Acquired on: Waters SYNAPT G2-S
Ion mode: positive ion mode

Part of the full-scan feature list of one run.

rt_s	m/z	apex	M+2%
9	705.5027	4.2e2	-
10	430.2432	4.9e2	-
13	197.8927	4.4e2	-
14	147.0795	4.6e2	-
14	350.8908	4.2e2	-
14	177.0753	3.9e2	-
14	317.1054	3.6e2	-
15	151.1223	4.1e2	-
15	123.0739	3.7e2	-
19	104.0087	8.2e3	-
19	106.0043	8.0e3	-
19	181.9857	4.8e3	-
19	147.0307	4.1e3	-
19	168.9543	1.5e3	-
20	158.0960	7.7e3	-
20	307.0952	5.2e3	-
20	445.2630	4.2e3	-
20	194.9352	3.8e3	-
20	506.3148	3.7e3	-
20	489.2890	3.6e3	-
20	192.9398	3.2e3	-
20	401.2358	2.5e3	-
20	399.1216	2.5e3	-
20	219.0471	2.4e3	-
22	660.4854	1.2e4	-
22	615.4518	1.2e4	-
22	572.4336	1.2e4	-
22	214.9168	1.1e4	-
22	571.4248	1.1e4	-
22	659.4775	1.0e4	-
22	526.3930	9.9e3	-
22	704.5119	9.9e3	-
22	637.4654	9.6e3	-
22	620.5074	9.4e3	-
22	593.4386	8.4e3	-
22	658.4711	7.4e3	-
22	229.1406	7.2e3	-
22	527.3975	7.1e3	-
22	748.5372	6.9e3	-
22	230.8891	6.9e3	-
22	848.5123	6.8e3	-
22	703.5043	6.6e3	-
22	521.3293	6.5e3	-
22	681.4920	6.2e3	-
22	565.3545	5.9e3	-
22	177.1120	5.6e3	-
22	638.3931	5.5e3	-
22	549.4127	5.5e3	-
22	327.2002	5.2e3	-
22	744.4497	5.1e3	-
22	550.3409	5.1e3	-
22	473.2632	5.1e3	-
22	594.3676	5.0e3	-
22	579.4240	4.7e3	-
22	716.4348	4.7e3	-
22	700.4229	4.6e3	-
22	557.4101	4.6e3	-
22	89.0596	4.6e3	-
22	443.2665	4.6e3	-
22	551.3457	4.4e3	-
22	682.4200	4.4e3	-
22	876.5283	4.3e3	-
22	595.3703	4.3e3	-
22	623.4509	4.3e3	-
22	678.4762	4.3e3	-
22	726.4452	4.2e3	-
22	645.4627	4.1e3	-
22	543.3380	3.6e3	-
22	714.5323	3.5e3	-
22	721.5038	3.5e3	-
22	388.2523	3.5e3	-
22	540.9004	3.5e3	-
22	952.5745	3.4e3	-
22	725.5171	3.4e3	-
22	689.4896	3.3e3	-
22	667.4749	3.2e3	-
22	920.5535	3.2e3	-
22	535.3321	3.2e3	-
22	577.3410	3.1e3	-
22	631.3911	3.1e3	-
22	533.3153	3.0e3	-
22	617.3821	2.8e3	-
22	770.4702	2.7e3	-
22	557.3446	2.7e3	-
22	612.3720	2.7e3	-
22	186.8998	2.7e3	-
22	716.5475	2.6e3	-
22	697.4345	2.6e3	-
22	740.4612	2.6e3	-
22	609.8791	2.5e3	-
22	628.4981	2.5e3	-
22	460.2666	2.4e3	-
22	440.3568	2.4e3	-
22	836.5901	2.4e3	-
22	502.3730	2.3e3	-
22	832.6323	2.3e3	-
22	474.8613	2.2e3	-
22	246.8616	2.2e3	-
22	467.2443	2.2e3	-
22	672.5213	2.2e3	-
22	628.9530	2.2e3	-
22	481.6878	2.2e3	-
22	711.5028	2.1e3	-
22	658.5069	2.1e3	-
22	400.1665	2.1e3	-
22	784.4853	2.1e3	-
22	650.9667	2.1e3	-
22	964.5796	2.0e3	-
22	665.3940	2.0e3	-
22	528.2154	2.0e3	-
22	527.2097	2.0e3	-
22	876.6585	1.9e3	-
22	702.5328	1.9e3	-
22	972.7158	1.7e3	-
22	872.6278	1.5e3	-
23	372.2423	8.2e4	4
23	236.1106	5.1e4	-
23	228.2682	4.5e4	-
23	324.2426	4.0e4	-
23	256.2992	3.1e4	-
23	358.2267	2.6e4	-
23	708.5595	2.4e4	13
23	453.1660	2.3e4	12
23	332.1653	2.3e4	-
23	752.5855	2.3e4	13
23	176.0897	2.2e4	-
23	269.0987	2.0e4	-
23	149.0232	1.9e4	-
23	796.6113	1.9e4	16
23	415.2101	1.8e4	-
23	664.5334	1.7e4	13
23	288.2888	1.6e4	-
23	616.4598	1.3e4	-
23	309.2779	1.3e4	-
23	316.3200	1.3e4	-
23	244.2630	1.2e4	-
23	284.3304	1.2e4	-
23	194.1002	1.2e4	-
23	840.6374	1.1e4	15
23	570.4190	1.1e4	-
23	530.2321	1.0e4	-
23	520.3309	9.8e3	-
23	371.2260	9.2e3	-
23	528.4078	9.2e3	-
23	608.3861	9.1e3	-
23	614.4453	9.1e3	-
23	415.2520	8.8e3	-
23	296.2112	8.7e3	-
23	476.3049	8.0e3	-
23	564.3566	7.8e3	-
23	251.1294	7.8e3	-
23	119.0855	7.8e3	-
23	133.0859	7.8e3	-
23	459.2791	7.8e3	-
23	323.2248	7.6e3	-
23	428.3713	7.6e3	-
23	358.9787	7.6e3	-
23	295.1937	7.4e3	-
23	430.3869	7.3e3	-
23	402.3562	7.1e3	-
23	254.1207	7.0e3	-
23	348.1393	6.5e3	-
23	722.5030	6.4e3	-
23	503.3047	6.2e3	-
23	432.2788	6.2e3	-
23	804.4857	6.1e3	-
23	884.6635	6.1e3	-
23	892.5380	6.0e3	-
23	123.0552	6.0e3	-
23	760.4600	5.9e3	-
23	272.2940	5.7e3	-
23	652.4084	5.6e3	-
23	130.1590	5.5e3	-
23	360.9763	5.3e3	-
23	484.3817	5.1e3	-
23	482.3662	4.8e3	-
23	105.0698	4.7e3	-
23	601.4373	4.7e3	-
23	936.5639	4.6e3	-
23	445.3663	4.6e3	-
23	832.5019	4.5e3	-
23	702.4974	4.5e3	-
23	325.2267	4.5e3	-
23	788.4763	4.5e3	-
23	164.1280	4.4e3	-
23	429.3727	4.3e3	-
23	347.1845	4.2e3	-
23	353.2654	4.1e3	-
23	193.0604	4.1e3	-
23	747.5293	4.1e3	-
23	634.4496	4.1e3	-
23	204.0844	4.1e3	-
23	639.3974	4.1e3	-
23	591.3557	4.0e3	-
23	427.3556	4.0e3	-
23	839.2858	4.0e3	-
23	489.2073	3.9e3	-
23	792.5644	3.9e3	-
23	590.4247	3.8e3	-
23	311.1659	3.8e3	-
23	587.3647	3.8e3	-
23	395.2052	3.6e3	-
23	672.4088	3.6e3	-
23	339.1973	3.6e3	-
23	344.2116	3.6e3	-
23	908.5492	3.5e3	-
23	437.1728	3.5e3	-
23	928.6894	3.5e3	-
23	656.3965	3.5e3	-
23	980.5897	3.5e3	-
23	696.4348	3.4e3	-
23	411.3611	3.3e3	-
23	621.2740	3.3e3	-
23	332.3301	3.3e3	-
23	380.2236	3.2e3	-
23	368.4240	3.2e3	-
23	217.1042	3.2e3	-
23	546.3980	3.1e3	-
23	816.6368	3.1e3	-
23	772.6112	3.1e3	-
23	352.1929	3.1e3	-
23	483.3698	3.1e3	-
23	505.1818	3.1e3	-
23	823.3113	3.1e3	-
23	562.9125	3.0e3	-
23	311.2934	3.0e3	-
23	864.5215	3.0e3	-
23	518.8872	3.0e3	-
23	344.3514	3.0e3	-
23	221.1375	3.0e3	-
23	496.8756	2.9e3	-
23	415.0409	2.9e3	-
23	746.5231	2.8e3	-
23	191.1085	2.8e3	-
23	820.4973	2.7e3	-
23	584.4717	2.7e3	-
23	666.6012	2.7e3	-
23	788.6061	2.7e3	-
23	766.5283	2.7e3	-
23	266.1485	2.7e3	-
23	744.5801	2.7e3	-
23	621.3675	2.7e3	-
23	285.0937	2.6e3	-
23	517.2455	2.6e3	-
23	628.3836	2.6e3	-
23	474.2617	2.6e3	-
23	860.6628	2.6e3	-
23	436.1638	2.5e3	-
23	606.9396	2.5e3	-
23	163.0386	2.5e3	-
23	573.3559	2.5e3	-
23	599.4308	2.5e3	-
23	904.6903	2.5e3	-
23	535.3983	2.5e3	-
23	700.5536	2.5e3	-
23	441.3181	2.5e3	-
23	1024.6152	2.5e3	-
23	614.4817	2.4e3	-
23	209.1185	2.4e3	-
23	584.9272	2.4e3	-
23	773.5145	2.4e3	-
23	760.5762	2.4e3	-
23	784.5741	2.4e3	-
23	513.3190	2.4e3	-
23	996.5986	2.4e3	-
23	121.0283	2.4e3	-
23	553.3913	2.4e3	-
23	327.2301	2.3e3	-
23	505.3873	2.3e3	-
23	728.5852	2.3e3	-
23	511.2711	2.3e3	-
23	440.2108	2.2e3	-
23	620.4360	2.2e3	-
23	810.5546	2.2e3	-
23	576.4822	2.2e3	-
23	579.3575	2.2e3	-
23	776.4704	2.2e3	-
23	948.7141	2.2e3	-
23	555.2963	2.1e3	-
23	266.1718	2.1e3	-
23	342.2375	2.0e3	-
23	505.3104	2.0e3	-
23	467.3536	2.0e3	-
23	730.5634	2.0e3	-
23	465.3404	1.9e3	-
23	656.5293	1.9e3	-
23	828.6013	1.9e3	-
23	310.3093	1.9e3	-
23	570.4549	1.9e3	-
23	513.3856	1.9e3	-
23	363.1588	1.8e3	-
23	640.5849	1.8e3	-
23	1040.6277	1.8e3	-
23	555.4068	1.7e3	-
23	284.2942	1.7e3	-
23	661.9584	1.7e3	-
23	179.0635	1.5e3	-
23	684.5602	1.5e3	-
23	365.2065	1.5e3	-
24	338.3409	4.0e4	-
24	341.3042	3.1e4	-
24	227.2001	2.2e4	-
24	437.1919	1.7e4	62
24	313.2728	1.5e4	-
24	299.2937	9.4e3	-
24	381.2963	8.5e3	-
24	271.2624	6.8e3	-
24	547.3293	4.9e3	-
24	757.5408	4.8e3	-
24	516.2419	4.7e3	-
24	305.1564	4.3e3	-
24	245.0780	4.2e3	-
24	349.1826	4.2e3	-
24	531.3488	4.2e3	-
24	393.2085	4.1e3	-
24	481.2609	4.0e3	-
24	487.3218	3.9e3	-
24	437.2342	3.8e3	-
24	321.3143	3.7e3	-
24	635.3828	3.6e3	-
24	525.2863	3.6e3	-
24	729.4903	3.4e3	-
24	261.1300	3.4e3	-
24	647.4102	3.4e3	-
24	575.3743	3.3e3	-
24	443.2956	3.3e3	-
24	97.9688	3.3e3	-
24	106.0288	3.3e3	-
24	802.5762	3.1e3	-
24	569.3119	3.1e3	-
24	395.3658	3.0e3	-
24	597.4145	2.7e3	-
24	679.4073	2.6e3	-
24	639.9424	2.5e3	-
24	360.3233	2.4e3	-
24	399.2697	2.3e3	-
24	599.3228	2.3e3	-
24	496.3377	2.3e3	-
24	617.9305	2.3e3	-
24	619.4012	2.2e3	-
24	668.6150	2.2e3	-
24	509.3670	2.1e3	-
24	641.4398	2.1e3	-
24	265.2520	2.0e3	-
24	413.3755	2.0e3	-
24	351.2018	2.0e3	-
24	621.4166	2.0e3	-
24	265.1634	2.0e3	-
24	511.3823	1.9e3	-
24	681.4143	1.9e3	-
24	355.2251	1.8e3	-
24	365.1593	1.6e3	-
24	769.5435	1.6e3	-
25	701.4073	1.6e4	21
25	625.4628	9.3e3	-
25	669.4884	7.9e3	-
25	713.5151	6.4e3	-
25	581.4373	6.3e3	-
25	397.3813	4.3e3	-
25	801.5675	3.6e3	-
25	408.1278	3.2e3	-
25	371.7161	3.2e3	-
25	580.3131	2.9e3	-
25	422.1438	2.8e3	-
25	537.4103	2.3e3	-
25	685.4664	2.2e3	-
25	449.1544	2.0e3	-
25	357.1461	1.9e3	-
25	573.9037	1.9e3	-
26	663.4514	3.4e4	17
26	685.4331	1.2e4	13
26	607.3890	7.4e3	-
26	369.3497	2.8e3	-
26	551.3243	2.6e3	-
26	378.1401	2.4e3	-
26	351.1294	2.4e3	-
26	463.1705	2.0e3	-
26	250.1774	1.8e3	-
26	550.6263	1.7e3	-
27	406.1711	6.8e3	-
27	365.1438	2.2e3	-
27	371.1611	1.6e3	-
28	392.1556	6.4e3	-
28	420.1867	2.9e3	-
29	407.1310	1.0e3	-
29	343.1298	8.9e2	-
31	156.0764	6.5e2	-
32	551.6298	4.0e2	-
33	283.0772	4.8e2	-
33	245.8651	3.6e2	-
34	719.5198	5.0e2	-
34	150.0269	4.6e2	-
34	198.9387	3.8e2	-
34	425.3232	3.6e2	-
34	1195.8170	3.4e2	-
35	647.4561	9.3e2	-
35	453.1705	8.0e2	-
35	831.6823	5.3e2	-
35	635.4960	5.2e2	-
35	250.1171	4.6e2	-
